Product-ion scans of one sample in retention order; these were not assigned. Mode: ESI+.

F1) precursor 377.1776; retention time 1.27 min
# Mass, int
377.1779, 100.0
375.1383, 7.2
267.0513, 3.0
259.1167, 9.2
258.0269, 9.9
240.0114, 3.1
233.0712, 3.5
225.1095, 3.8
224.9955, 3.6
223.0887, 3.9
221.0806, 5.9
215.0191, 4.0
205.0841, 3.9
201.0751, 7.7
201.0414, 5.9
199.0938, 11.7
199.0693, 3.5
181.0844, 10.9
181.0462, 4.2
154.1209, 3.4
153.0537, 3.5
150.0651, 3.3
149.0582, 8.2
137.0594, 5.8
131.0018, 3.1
85.0311, 3.8

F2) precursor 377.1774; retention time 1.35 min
# Mass, int
377.1782, 100.0
375.1615, 9.1
375.1196, 2.4
339.0048, 3.0
270.1094, 2.3
261.1214, 2.6
260.1105, 2.8
259.1155, 10.3
258.0974, 2.3
258.0282, 4.7
231.0465, 2.7
223.0945, 5.6
221.0790, 5.6
219.0630, 3.0
202.0826, 2.8
201.0737, 4.5
199.0919, 8.7
195.0346, 2.3
182.0851, 3.1
181.0864, 9.8
149.0587, 3.5
139.0396, 2.2
137.0581, 5.0
136.0745, 2.7
105.0332, 2.5

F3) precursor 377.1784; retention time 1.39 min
# Mass, int
377.1783, 100.0
375.1626, 5.9
259.1141, 6.7
258.0271, 3.7
257.0689, 2.6
240.0152, 2.5
233.0723, 2.8
223.0941, 10.8
221.0804, 3.8
220.1001, 2.2
219.0591, 2.7
217.0719, 2.3
210.0420, 3.1
205.0777, 2.8
201.0738, 7.3
199.0935, 9.4
189.0464, 2.1
181.0883, 5.6
172.0956, 2.1
166.0545, 2.3
149.0597, 5.4
139.0377, 4.0
137.0609, 3.7
136.0736, 6.2
108.0461, 2.3
105.0322, 4.2

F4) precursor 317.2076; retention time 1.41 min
# Mass, int
317.2097, 6.4
303.1411, 4.1
216.1232, 15.9
176.0929, 3.4
173.1359, 8.0
172.1331, 100.0
159.0656, 5.5
155.1261, 3.5
154.1227, 37.1
150.0621, 4.3
149.0597, 33.9
112.0765, 2.0
105.0333, 16.3
101.0590, 10.2
100.0758, 3.9
87.0434, 2.8
83.0498, 2.0
72.0810, 5.1

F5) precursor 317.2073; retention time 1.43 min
# Mass, int
317.2092, 7.5
303.1392, 3.2
217.1278, 2.7
216.1218, 17.3
176.0909, 2.7
173.1357, 6.8
172.1332, 100.0
159.0648, 7.5
157.0802, 2.2
155.1250, 3.5
154.1223, 42.4
150.0634, 3.4
149.0594, 36.2
115.0370, 4.4
105.0331, 14.1
102.0912, 2.4
101.0591, 10.5
100.0740, 2.6
99.0428, 2.6
87.0440, 3.6
83.0493, 4.1
72.0808, 6.6

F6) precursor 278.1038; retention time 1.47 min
# Mass, int
260.0975, 4.8
257.0672, 5.1
252.9604, 22.4
245.0338, 12.4
236.9480, 7.8
235.9501, 16.7
234.9516, 100.0
227.0243, 5.5
216.9413, 14.0
201.0437, 8.8
198.9286, 10.8
188.0696, 6.2
186.0893, 15.0
184.0746, 5.3
183.0331, 11.4
172.0773, 5.0
170.0586, 6.3
168.0822, 13.6
165.0213, 6.2
158.0962, 8.8
156.0801, 16.3
151.0276, 5.2
150.0567, 5.0
149.0229, 9.0
146.0603, 5.6
144.0811, 19.9
139.0388, 6.1
105.0367, 5.8

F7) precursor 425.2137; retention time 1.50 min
# Mass, int
291.0859, 7.5
226.1129, 9.3
225.1093, 74.1
224.0964, 9.2
223.0939, 100.0
207.0989, 2.0
207.0646, 4.5
165.0543, 4.6
147.0441, 5.4
140.0426, 2.3
139.0383, 28.9
123.0442, 11.1

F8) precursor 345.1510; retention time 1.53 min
# Mass, int
345.1524, 100.0
343.1696, 6.3
307.0450, 2.7
257.0685, 9.3
245.0334, 4.5
241.0696, 2.8
239.0588, 4.7
217.0958, 3.9
216.0680, 2.5
215.0608, 5.4
210.0433, 3.2
201.0419, 4.0
197.0423, 2.5
192.0513, 3.4
189.0436, 3.4
185.0500, 3.4
183.1009, 2.8
182.0529, 3.2
181.0456, 6.3
163.0753, 15.2
159.0303, 2.6
144.1386, 7.4
144.1023, 2.7
139.0390, 2.5
123.0441, 4.5
106.0368, 3.3
105.0337, 17.2
95.0461, 3.2

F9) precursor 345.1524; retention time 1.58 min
# Mass, int
345.1517, 100.0
343.1757, 2.8
307.0433, 3.7
259.1205, 2.3
257.0673, 10.3
253.0311, 2.2
245.0680, 3.3
245.0361, 3.1
243.0560, 2.4
239.0599, 3.5
233.0082, 2.7
221.0498, 3.5
219.0545, 2.3
215.0571, 3.4
211.0753, 3.6
203.0596, 3.3
181.0494, 12.4
164.0790, 2.7
163.0750, 16.1
151.0341, 2.8
144.0860, 2.7
139.0397, 2.7
123.0806, 2.1
110.0723, 2.2
107.0486, 3.1
105.0331, 18.5
98.9750, 3.5
84.0808, 5.0

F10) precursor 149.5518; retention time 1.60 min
# Mass, int
143.0404, 10.6
125.0249, 5.5
108.0788, 6.6
106.0392, 8.4
105.0339, 100.0
95.0499, 38.7
77.0378, 17.3

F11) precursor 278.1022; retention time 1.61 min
# Mass, int
257.0666, 6.7
254.9538, 4.2
253.9624, 4.3
252.9622, 25.6
245.0335, 7.6
236.9491, 10.1
235.9529, 11.3
234.9511, 100.0
216.9415, 16.6
215.0561, 3.8
215.0240, 5.0
198.9295, 8.6
197.0457, 3.2
189.0418, 3.2
183.0330, 3.2
175.0283, 3.4
171.0333, 3.2
149.0212, 11.6
148.0809, 3.6
147.0101, 3.2
144.0806, 4.7
139.0379, 4.1
123.0788, 3.4
114.0643, 7.0
112.9897, 3.7
105.0324, 8.2
98.9773, 3.2
84.9610, 3.3

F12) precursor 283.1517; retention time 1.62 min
# Mass, int
283.1530, 100.0
281.1479, 7.5
265.1407, 23.7
257.0699, 64.6
241.0436, 7.4
239.0583, 76.5
233.0702, 17.8
230.0684, 7.7
223.0970, 16.7
221.0485, 23.1
217.0727, 10.0
217.0405, 8.2
215.0591, 44.8
213.0878, 7.7
203.0385, 11.2
197.0493, 29.5
189.0443, 11.1
184.9703, 10.8
179.0389, 13.1
174.9874, 10.7
173.0466, 7.7
171.0326, 12.7
142.1237, 19.6
133.0201, 7.7
112.9906, 8.8
105.0330, 10.7
98.9740, 10.4
84.9607, 11.5

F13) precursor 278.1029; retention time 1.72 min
# Mass, int
257.0704, 3.1
252.9605, 27.6
239.0580, 3.5
237.0992, 2.8
236.9487, 11.5
235.9528, 13.3
234.9515, 100.0
216.9399, 13.3
215.0630, 4.5
207.1355, 4.6
198.9293, 10.1
197.0136, 3.6
193.1091, 3.0
193.0385, 3.0
192.1004, 4.6
188.0679, 2.9
185.0801, 3.3
175.0262, 4.1
168.0576, 3.3
151.0314, 3.3
149.0980, 4.3
149.0224, 11.7
146.0620, 3.7
139.0329, 3.3
137.0553, 3.7
131.0022, 4.2
114.0644, 5.5
97.0275, 3.6

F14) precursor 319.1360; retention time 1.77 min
# Mass, int
319.1367, 100.0
303.1411, 48.4
301.1126, 3.4
299.1028, 3.6
277.1269, 3.9
275.0843, 3.9
263.1492, 3.2
261.1303, 29.4
261.0260, 3.5
259.0560, 3.7
257.0663, 3.1
229.0693, 3.2
217.0418, 7.5
189.0532, 3.0
181.0422, 5.7
163.0737, 3.3
163.0273, 3.4
161.0934, 3.6
158.0961, 3.2
158.0447, 3.0
151.0636, 4.2
151.0398, 3.8
150.0641, 4.2
149.0568, 4.4
105.0346, 6.9

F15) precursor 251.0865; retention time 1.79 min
# Mass, int
239.0611, 3.9
234.9516, 100.0
232.1181, 4.0
216.9404, 32.1
205.0419, 4.2
198.9292, 11.4
197.0107, 4.3
194.0823, 5.6
192.1006, 9.7
190.1251, 7.8
187.0265, 4.1
181.0457, 4.6
178.0707, 5.5
177.0930, 4.1
176.0903, 3.9
159.0795, 5.2
151.0390, 11.2
150.0554, 5.3
149.0672, 3.9
149.0122, 5.4
139.0817, 6.1
109.0648, 5.4
105.0416, 4.2
84.9590, 6.1

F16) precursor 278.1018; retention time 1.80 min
# Mass, int
254.9582, 3.7
253.9660, 3.2
252.9629, 31.0
236.9497, 8.1
235.9510, 14.2
234.9507, 100.0
231.0466, 4.7
219.0590, 2.7
217.0374, 6.0
216.9410, 22.8
216.0184, 2.9
207.1364, 4.5
199.0257, 3.3
198.9302, 11.8
193.0382, 4.6
187.0257, 2.7
183.0330, 2.6
175.0305, 2.9
151.0720, 2.6
151.0369, 3.8
149.0213, 16.6
146.0580, 3.4
137.0542, 2.7
130.0280, 3.0
112.9925, 5.6
110.9764, 4.2
98.9739, 2.7
84.9597, 4.8

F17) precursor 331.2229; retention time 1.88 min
# Mass, int
331.2249, 3.5
329.1493, 2.1
319.0002, 3.1
261.0293, 3.2
259.0459, 2.6
243.0188, 2.5
235.0489, 6.1
223.0962, 6.0
217.0373, 11.8
211.0624, 2.3
199.0268, 4.3
187.1492, 8.3
186.1485, 55.9
181.0150, 3.3
168.1377, 11.2
167.0707, 2.7
158.0956, 3.8
151.0424, 2.2
150.0630, 13.2
149.0599, 100.0
137.0603, 3.2
129.0520, 4.2
112.0752, 5.6
106.0377, 3.2
105.0333, 25.9
101.0602, 2.6
100.0763, 3.7
86.0963, 10.7

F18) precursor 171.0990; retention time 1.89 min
# Mass, int
154.0644, 5.4
152.9530, 5.4
151.0378, 6.0
142.0561, 6.1
141.0546, 29.3
129.0182, 4.5
126.0288, 15.8
124.0149, 9.4
112.0123, 5.3
111.0077, 100.0
109.0625, 4.2
108.0204, 6.1
97.0071, 5.0
96.0200, 6.5
91.0539, 4.5
84.9591, 10.4
84.0830, 4.1
81.0343, 7.3
68.9979, 8.8

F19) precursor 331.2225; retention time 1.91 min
# Mass, int
331.2219, 5.6
261.0280, 4.6
259.0534, 3.3
235.0478, 10.1
234.9529, 2.1
223.0954, 5.2
219.0527, 3.0
217.0392, 12.7
215.0614, 3.2
199.0267, 9.0
187.1487, 8.5
186.1484, 63.0
171.1012, 2.2
168.1391, 14.3
167.0697, 7.3
158.0982, 3.9
151.0387, 2.7
150.0607, 9.0
149.0595, 100.0
149.0155, 3.0
142.1233, 3.7
137.0594, 5.5
129.0528, 2.8
112.0758, 8.1
105.0331, 30.2
101.0589, 6.7
100.0753, 4.6
86.0961, 10.1

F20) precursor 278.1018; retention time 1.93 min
# Mass, int
252.9615, 29.2
236.9479, 10.7
235.9512, 9.6
235.0454, 4.4
234.9519, 100.0
231.0456, 5.7
229.0386, 2.8
219.0694, 3.4
218.9386, 3.5
217.0371, 4.9
216.9399, 17.6
215.0223, 4.1
205.0398, 3.8
199.0252, 4.4
198.9291, 10.6
192.1023, 4.9
183.0296, 3.2
175.0271, 4.2
174.9862, 3.5
168.0559, 3.2
165.0361, 2.7
151.0392, 6.7
149.0212, 10.5
144.0803, 3.1
135.0784, 2.9
131.0015, 3.2
112.9905, 3.3
91.0557, 4.1

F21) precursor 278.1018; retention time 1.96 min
# Mass, int
262.1412, 2.9
253.9607, 5.8
252.9621, 25.9
237.1013, 5.1
236.9472, 7.5
235.9517, 10.0
234.9511, 100.0
231.0493, 3.1
217.0386, 5.3
216.9420, 14.7
203.0577, 5.0
199.0267, 3.4
198.9293, 9.6
193.0427, 3.6
192.1026, 4.3
175.0301, 5.0
174.9859, 3.1
168.0525, 5.5
152.9530, 2.9
151.0431, 3.7
149.0209, 9.2
144.0808, 3.2
138.0438, 3.5
136.0793, 3.1
112.9913, 4.5
105.0317, 3.9
98.9755, 4.7
91.0536, 2.9

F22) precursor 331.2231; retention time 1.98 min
# Mass, int
331.2244, 6.8
261.0302, 2.8
235.0498, 8.2
234.9487, 2.5
223.0944, 3.5
217.0370, 15.7
199.0287, 7.2
187.1482, 9.8
187.0287, 2.1
186.1483, 100.0
169.0744, 2.1
168.1376, 20.7
167.0692, 5.0
150.0624, 9.1
149.0594, 95.1
137.0602, 3.9
129.0534, 2.3
112.0749, 8.8
105.0327, 33.6
101.0593, 12.4
100.0749, 4.3
86.0963, 16.4

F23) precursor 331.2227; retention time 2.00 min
# Mass, int
331.2211, 7.7
235.0478, 8.7
223.0929, 2.4
217.0379, 14.6
203.0586, 2.6
199.0291, 7.4
187.1519, 8.9
186.1484, 100.0
186.0879, 2.0
169.0753, 3.4
168.1374, 16.6
167.0688, 5.3
150.0621, 8.2
149.0594, 72.9
137.0594, 4.2
123.0432, 2.1
112.0759, 12.6
105.0335, 25.8
101.0596, 9.4
100.0753, 4.5
95.0513, 2.7
86.0963, 17.7
83.0499, 3.2

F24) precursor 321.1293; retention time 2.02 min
# Mass, int
319.1368, 100.0
305.1399, 4.1
304.1398, 4.1
303.1412, 42.6
302.1266, 4.2
285.0616, 5.2
277.1278, 7.1
277.0988, 3.8
261.1306, 28.8
259.1144, 5.5
251.0776, 6.6
235.0512, 8.4
221.0713, 6.0
215.0231, 9.2
207.0514, 7.4
205.1197, 3.7
199.0286, 5.8
197.0132, 5.6
191.0248, 3.7
187.1307, 3.7
185.0486, 4.9
183.0652, 3.7
167.0339, 4.0
163.0299, 6.4
161.0670, 7.5
153.0576, 3.9
137.0617, 4.9
131.0004, 4.1

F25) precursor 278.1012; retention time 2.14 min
# Mass, int
259.0481, 8.0
258.1145, 5.8
252.9617, 28.6
236.9486, 17.6
235.9534, 12.2
234.9509, 100.0
221.0704, 9.9
216.9400, 16.5
207.0528, 4.5
203.0566, 7.7
198.9319, 9.0
193.0394, 5.9
189.0426, 4.7
185.0508, 7.7
175.0274, 13.6
168.0538, 5.6
161.0652, 5.4
157.0440, 4.8
157.0152, 8.6
149.0155, 9.8
148.0385, 5.0
146.9968, 6.1
143.0008, 7.9
131.0017, 8.7
128.9850, 5.9
112.9906, 11.0
98.9759, 5.2
84.9584, 5.3

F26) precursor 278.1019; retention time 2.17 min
# Mass, int
259.0471, 7.8
253.9677, 5.1
252.9615, 37.3
241.0401, 6.0
236.9523, 8.6
235.9488, 11.3
234.9511, 100.0
221.0701, 6.3
216.9407, 18.4
203.0605, 10.4
198.9308, 10.2
193.0392, 12.2
189.0073, 5.1
175.0285, 10.3
168.0546, 8.1
167.0207, 5.6
157.0169, 10.3
153.0540, 7.9
149.0168, 13.0
148.0396, 5.5
139.0335, 11.9
137.0601, 5.1
134.9949, 7.1
131.0008, 13.2
128.9855, 5.4
112.9917, 12.6
110.9742, 6.2
98.9755, 9.7

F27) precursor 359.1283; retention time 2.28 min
# Mass, int
357.1834, 9.7
350.1248, 7.3
278.1011, 9.0
269.0962, 11.4
261.0604, 7.1
259.0505, 8.8
243.0542, 8.7
229.0657, 6.8
219.0520, 9.4
217.0714, 7.0
197.1247, 6.2
193.0344, 6.2
185.0817, 7.2
182.0529, 6.4
181.0486, 100.0
175.0288, 11.2
168.0543, 22.2
167.0670, 6.1
163.0745, 41.1
159.1195, 7.3
158.1164, 19.0
156.0795, 7.5
153.0541, 13.5
151.0371, 15.5
148.0355, 6.4
140.0474, 8.4
112.9906, 6.8
105.0332, 29.1

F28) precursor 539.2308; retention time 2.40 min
# Mass, int
539.2303, 100.0
537.2133, 4.9
422.1658, 2.4
421.1669, 10.3
361.1501, 3.3
355.1725, 1.8
351.1393, 3.5
338.1060, 1.7
337.1031, 9.5
325.1627, 2.6
323.1465, 7.2
315.1682, 1.6
301.1259, 5.3
299.1444, 1.9
297.1299, 4.3
295.1171, 2.9
293.0932, 1.9
283.1525, 6.4
281.1348, 4.8
281.1013, 2.2
278.1019, 3.0
267.1207, 4.5
261.0965, 2.8
261.0720, 1.6
251.1230, 2.1
231.1140, 1.7
185.0787, 3.6
158.0965, 1.8

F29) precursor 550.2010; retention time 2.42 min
# Mass, int
550.2027, 33.2
460.1678, 7.7
440.1520, 10.2
365.1393, 11.1
351.1270, 7.5
350.1242, 47.7
338.1090, 22.4
337.1044, 100.0
331.1143, 7.9
330.1057, 22.0
325.1648, 8.1
323.1471, 30.9
321.0999, 18.2
309.1291, 11.7
301.0866, 14.0
283.1473, 8.8
270.0890, 7.2
269.0946, 20.0
267.1204, 12.5
251.1251, 27.7
249.0796, 9.9
240.0744, 28.4
237.1095, 7.9
233.0770, 7.5
231.1132, 8.4
229.0655, 7.5
220.0590, 7.3
143.0695, 11.1

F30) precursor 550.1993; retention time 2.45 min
# Mass, int
550.2019, 28.4
481.1201, 7.8
460.1682, 9.8
440.1533, 12.9
411.1299, 12.4
365.1428, 10.3
359.1283, 11.5
351.1305, 9.1
350.1219, 46.5
338.1069, 24.8
337.1032, 100.0
330.1086, 24.1
325.1567, 9.9
323.1468, 18.9
321.1039, 19.8
309.1299, 13.8
307.1109, 11.7
301.0873, 18.8
269.0954, 25.8
267.1208, 13.3
263.0870, 7.7
251.1234, 34.5
249.0793, 14.8
240.0745, 20.8
237.1105, 10.3
233.0753, 9.4
231.1112, 12.0
143.0685, 7.6

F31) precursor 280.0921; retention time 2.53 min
# Mass, int
280.0934, 2.7
262.1432, 4.4
214.1152, 2.9
213.1127, 17.3
206.0398, 2.8
205.0450, 5.5
204.0428, 61.5
186.0321, 16.2
158.0063, 2.1
157.0136, 4.9
156.0109, 52.1
125.0889, 7.4
125.0709, 4.2
124.0860, 100.0
123.0770, 3.1
122.0705, 7.6
120.0543, 3.1
110.0597, 5.1
109.0464, 4.2
108.0437, 55.9
107.0595, 2.1
95.0596, 4.7
93.0534, 4.2
92.0489, 33.6

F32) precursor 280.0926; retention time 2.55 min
# Mass, int
280.0937, 2.0
262.1424, 2.9
214.1152, 3.3
213.1124, 19.7
206.0401, 2.8
205.0454, 5.6
204.0429, 54.6
186.0322, 14.6
157.0133, 4.3
156.0104, 46.0
125.0889, 8.0
125.0710, 4.0
124.0861, 100.0
123.0774, 4.0
122.0702, 9.0
110.0592, 5.2
109.0468, 3.8
108.0433, 62.4
107.0594, 2.7
95.0596, 4.4
93.0543, 4.3
92.0487, 40.1

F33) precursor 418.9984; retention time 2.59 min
# Mass, int
419.0021, 85.9
311.0013, 19.7
309.0038, 37.3
290.9901, 22.9
254.9933, 30.0
240.9809, 40.9
238.9832, 84.9
237.0271, 84.8
236.9830, 50.1
233.0773, 22.9
223.0143, 24.2
221.0173, 71.8
219.0169, 100.0
218.9716, 23.5
201.0033, 77.2
198.9910, 30.1
189.0065, 24.2
182.9951, 36.9
177.0053, 30.7
170.9949, 19.4
165.0113, 21.3
163.0144, 40.9
158.9952, 32.8
146.9978, 26.8
145.0038, 22.9
127.0375, 33.7
110.9750, 24.9
85.0279, 51.6

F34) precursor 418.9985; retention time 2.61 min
# Mass, int
419.0025, 78.0
309.0029, 39.0
290.9929, 29.0
254.9928, 28.1
240.9802, 30.5
238.9831, 89.8
237.0268, 92.1
236.9819, 56.9
233.0775, 21.3
221.0179, 73.3
219.0160, 100.0
218.9740, 25.5
201.0036, 90.0
198.9910, 28.1
189.0053, 24.2
182.9945, 43.1
177.0061, 33.4
170.9951, 22.9
165.0108, 27.0
163.0152, 43.6
158.9958, 38.5
146.9974, 27.7
145.0042, 30.9
128.9850, 21.8
127.0379, 36.7
121.0030, 18.7
109.0272, 20.2
85.0277, 44.9

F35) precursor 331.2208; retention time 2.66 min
# Mass, int
331.2207, 5.2
329.1498, 2.1
299.1244, 4.1
284.1035, 2.8
261.1291, 2.6
199.0605, 7.0
198.0571, 48.6
173.1353, 8.2
172.1320, 100.0
167.0932, 3.8
166.0853, 4.0
155.1251, 2.6
154.1216, 40.0
152.0696, 14.2
149.0588, 19.4
139.0754, 3.4
138.0907, 8.9
136.0731, 2.2
135.0545, 18.0
123.0666, 7.4
121.0869, 3.0
105.0322, 4.7
101.0593, 10.9
83.0478, 2.3
72.0808, 7.8

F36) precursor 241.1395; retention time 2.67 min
# Mass, int
241.1397, 66.6
239.1230, 13.0
217.0737, 10.4
207.0554, 8.7
182.9743, 12.2
181.0772, 9.0
165.0065, 36.9
164.9615, 11.7
163.0727, 10.1
149.0961, 11.5
146.9964, 88.0
146.9490, 12.9
145.0028, 10.0
128.9846, 94.3
127.0353, 9.2
126.0543, 70.1
116.9859, 15.2
110.9744, 100.0
107.0847, 9.2
105.0329, 31.7
98.9746, 20.6
97.0280, 17.2
95.0842, 10.1
95.0484, 11.2
85.0273, 8.8
81.0324, 22.1
76.9273, 15.6
74.9315, 20.5

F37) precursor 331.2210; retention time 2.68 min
# Mass, int
331.2225, 6.2
329.1500, 2.7
261.1283, 3.3
198.0574, 5.4
173.1346, 9.3
172.1317, 100.0
155.1245, 2.1
154.1213, 32.3
150.0615, 4.4
149.0585, 38.5
148.1111, 2.1
136.0751, 2.0
135.0532, 2.7
132.0994, 2.1
130.1220, 2.4
105.0327, 10.3
101.0594, 15.2
100.0755, 2.6
83.0478, 2.3
72.0804, 8.5

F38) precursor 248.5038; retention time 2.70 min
# Mass, int
195.0316, 25.9
190.0985, 5.0
177.0191, 15.1
175.1116, 6.6
167.0650, 4.6
160.1099, 6.5
159.0754, 9.1
159.0117, 14.4
149.1137, 13.6
148.1107, 100.0
147.1135, 5.3
146.9952, 5.5
146.0954, 6.4
134.0590, 6.0
133.0979, 9.4
129.0681, 8.0
128.9841, 5.5
123.0779, 9.2
121.0901, 5.2
119.0734, 15.3
118.0643, 9.1
110.9733, 5.8
109.0640, 5.0
107.0701, 4.9
105.0697, 8.6
98.9745, 6.4
95.0864, 4.6
91.0538, 6.0

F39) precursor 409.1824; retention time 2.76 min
# Mass, int
409.1857, 100.0
407.1882, 31.8
406.2065, 5.0
392.1990, 12.5
391.1899, 61.2
361.2185, 5.5
268.0816, 4.8
261.1306, 5.2
248.0901, 4.9
208.0925, 5.2
199.0984, 4.8
193.0864, 5.0
175.0979, 6.0
167.0715, 5.1
156.0747, 4.6
155.0707, 12.3
133.0829, 10.6
131.0675, 6.4
130.0834, 5.3
129.0528, 9.8
124.0388, 11.4
120.0792, 7.4
111.0425, 19.0
107.0860, 4.9
99.0423, 11.7
89.0582, 11.9
87.0410, 9.1
83.0487, 8.7

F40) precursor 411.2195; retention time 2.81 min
# Mass, int
409.1828, 100.0
408.1876, 13.3
392.1935, 2.1
391.1935, 7.7
365.1392, 2.5
350.1882, 4.9
287.1118, 2.2
278.1580, 2.8
277.0923, 2.3
265.1118, 2.3
257.0705, 2.3
255.0867, 2.2
251.0806, 5.9
233.0785, 2.2
207.0489, 2.3
205.0890, 4.1
193.0632, 3.8
191.0676, 2.6
166.0836, 2.2
165.0565, 2.7
151.0388, 2.1
136.0745, 3.5
136.0611, 2.2
116.0698, 2.3
95.0872, 2.6
84.0797, 3.4

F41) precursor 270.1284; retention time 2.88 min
# Mass, int
270.1253, 100.0
252.1192, 6.2
235.1655, 5.5
223.1673, 5.2
204.1356, 6.3
182.0835, 4.7
177.0910, 5.9
175.0747, 4.3
173.1268, 4.2
157.0977, 4.1
154.0845, 7.6
151.0740, 4.3
149.0928, 4.7
148.0749, 4.7
147.0517, 4.2
145.0992, 6.2
137.0649, 4.2
136.0740, 12.7
135.0784, 6.1
133.0991, 6.6
123.1143, 4.8
121.1010, 8.2
119.0837, 8.8
107.0829, 6.8
105.0685, 8.0
97.0254, 4.5
95.0853, 6.4
81.0682, 5.2

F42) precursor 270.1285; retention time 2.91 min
# Mass, int
270.1259, 100.0
268.1516, 5.6
204.1373, 10.1
200.0590, 5.6
175.1491, 6.7
175.0724, 10.5
150.0596, 7.9
149.0944, 5.8
149.0596, 5.8
147.1158, 5.8
147.0538, 5.6
145.0987, 10.0
137.0934, 6.1
136.0735, 15.1
133.0977, 13.3
124.0800, 5.5
123.0789, 7.0
121.1009, 9.2
109.0637, 11.4
107.0825, 9.6
107.0485, 6.3
105.0675, 10.1
95.0839, 11.8
95.0483, 5.4
93.0684, 9.6
91.0536, 7.6
84.0780, 6.2
81.0695, 7.7

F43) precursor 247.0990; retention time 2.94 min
# Mass, int
231.0532, 37.0
225.0872, 37.1
213.0410, 15.7
207.0533, 67.5
203.0704, 22.6
191.1053, 18.3
189.0415, 26.9
181.0367, 39.2
163.1096, 58.8
163.0251, 75.0
153.0495, 16.4
149.0944, 19.3
145.0987, 30.6
145.0150, 29.9
139.0490, 28.1
137.0101, 20.6
135.1155, 31.9
131.0836, 26.0
129.0676, 17.5
126.0417, 47.5
121.0997, 100.0
119.0852, 24.6
118.9996, 25.8
113.0343, 26.1
107.0856, 18.5
105.0689, 17.6
100.9895, 21.4
93.0684, 17.3

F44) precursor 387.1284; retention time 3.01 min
# Mass, int
387.1296, 3.0
385.2157, 13.7
385.1753, 4.0
384.2006, 4.0
367.2022, 5.5
250.0631, 4.9
249.0616, 77.6
232.0548, 6.4
231.0514, 100.0
214.0446, 2.0
213.0407, 40.3
211.0886, 3.3
202.1045, 2.0
195.0301, 8.4
193.0368, 2.4
189.0426, 2.1
175.0261, 2.9
171.0321, 2.3
145.1001, 2.3
130.0840, 2.0
86.0941, 2.1
84.0790, 2.3

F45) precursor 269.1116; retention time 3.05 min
# Mass, int
269.1119, 68.4
267.1533, 85.0
251.1714, 12.1
251.0771, 46.5
247.0985, 61.2
233.0667, 37.8
225.0856, 61.9
207.0514, 100.0
203.0719, 25.4
190.0656, 13.8
189.0407, 37.7
181.0361, 58.2
166.0549, 24.8
163.0256, 76.8
161.0630, 54.3
160.0543, 11.2
153.0478, 12.4
152.0569, 19.8
148.0554, 30.7
147.0469, 14.3
145.0155, 33.7
139.0493, 78.9
135.0472, 17.2
126.0423, 50.4
125.0345, 11.1
119.0007, 21.5
113.0345, 13.3
100.9898, 16.7

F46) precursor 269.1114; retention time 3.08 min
# Mass, int
269.1121, 15.7
267.1538, 100.0
251.0773, 21.3
249.1089, 66.6
247.0975, 21.5
233.0681, 16.2
225.0858, 51.1
207.0515, 39.7
204.0753, 35.6
203.0700, 24.8
189.0879, 20.3
189.0424, 20.1
187.0729, 33.9
181.0358, 20.9
171.0769, 17.9
163.0259, 41.1
161.0949, 17.0
161.0611, 21.9
159.0786, 68.8
157.0621, 24.9
145.0616, 17.2
144.0541, 28.5
141.0676, 19.7
139.0499, 29.8
131.0836, 29.9
129.0677, 36.9
128.0586, 16.4
126.0425, 27.6

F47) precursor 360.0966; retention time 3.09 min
# Mass, int
360.0969, 27.3
328.1208, 2.9
327.1169, 24.8
326.1084, 4.2
312.0947, 3.4
253.1171, 4.3
235.0827, 3.5
217.0715, 3.7
214.0330, 3.1
213.0378, 7.2
212.0347, 80.0
198.0734, 4.5
198.0182, 8.4
181.0704, 10.3
181.0389, 4.3
180.0631, 7.0
180.0326, 21.3
180.0097, 5.4
165.0098, 3.7
163.0606, 5.4
151.0592, 2.5
150.0532, 17.5
149.0689, 100.0
135.0659, 15.6
134.0452, 10.5
122.0577, 5.1
107.0713, 11.0

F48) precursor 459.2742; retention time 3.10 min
# Mass, int
457.2356, 5.1
457.1996, 3.1
456.2562, 2.3
456.2194, 2.1
320.0965, 2.4
289.1260, 3.1
267.1561, 2.2
249.1090, 13.0
243.0847, 2.2
227.1005, 2.7
221.1340, 2.7
219.0977, 3.9
187.0720, 2.2
180.1001, 3.3
178.1158, 3.4
177.1096, 26.2
167.0685, 2.6
145.0481, 2.3
137.0566, 3.1
134.0877, 4.6
133.0842, 91.1
131.0683, 2.4
107.0663, 2.5
90.0615, 7.8
89.0583, 100.0
87.0420, 7.6

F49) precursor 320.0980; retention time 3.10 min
# Mass, int
318.2021, 18.0
265.1366, 19.3
249.1107, 33.2
232.0220, 12.8
219.0993, 12.7
204.1356, 12.5
187.0738, 38.0
182.0807, 13.6
181.0843, 20.0
177.0033, 23.7
170.0431, 40.1
167.0684, 71.8
164.0688, 100.0
161.0919, 16.3
161.0587, 13.8
159.0831, 30.5
158.9934, 19.0
151.0738, 12.1
149.0692, 23.5
138.0890, 14.3
137.0781, 21.9
136.0736, 68.8
134.9930, 11.8
127.0374, 11.9
122.0567, 28.1
116.9836, 27.6
107.0474, 12.7
98.9738, 76.1

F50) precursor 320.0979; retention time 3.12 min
# Mass, int
318.2024, 8.9
318.1250, 9.6
265.1417, 15.1
249.1108, 20.2
219.0986, 13.4
189.0854, 9.3
188.0721, 9.4
187.0734, 16.7
182.0778, 8.9
177.0028, 9.2
170.0404, 16.8
169.0470, 9.3
168.0659, 7.9
167.0677, 44.7
164.0683, 100.0
159.0841, 15.2
158.9945, 13.6
149.0678, 21.3
144.0789, 9.2
138.0882, 8.7
137.0805, 21.0
136.0732, 69.1
134.9937, 9.3
131.0839, 8.1
124.0734, 33.6
122.0596, 9.7
116.9845, 19.4
98.9732, 40.3

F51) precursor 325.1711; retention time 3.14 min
# Mass, int
182.0784, 14.6
165.0710, 7.2
164.0681, 100.0
137.0766, 2.9
136.0735, 37.8
126.0889, 4.7
124.0736, 7.4
83.0845, 2.4

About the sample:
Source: Homo sapiens
MS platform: impact
Study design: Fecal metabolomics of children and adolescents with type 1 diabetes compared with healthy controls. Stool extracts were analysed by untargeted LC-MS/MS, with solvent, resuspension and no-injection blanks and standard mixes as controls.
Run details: material: feces; method: C18 reverse phase, positive ESI, Bruker Maxis Impact; extract: methanol-water (1:1); clinical group: type 1 diabetes
Study: SEED Grants - - Fecal
Tags: GNPS, SEED Grants, Metabolomics, Fecal
Repository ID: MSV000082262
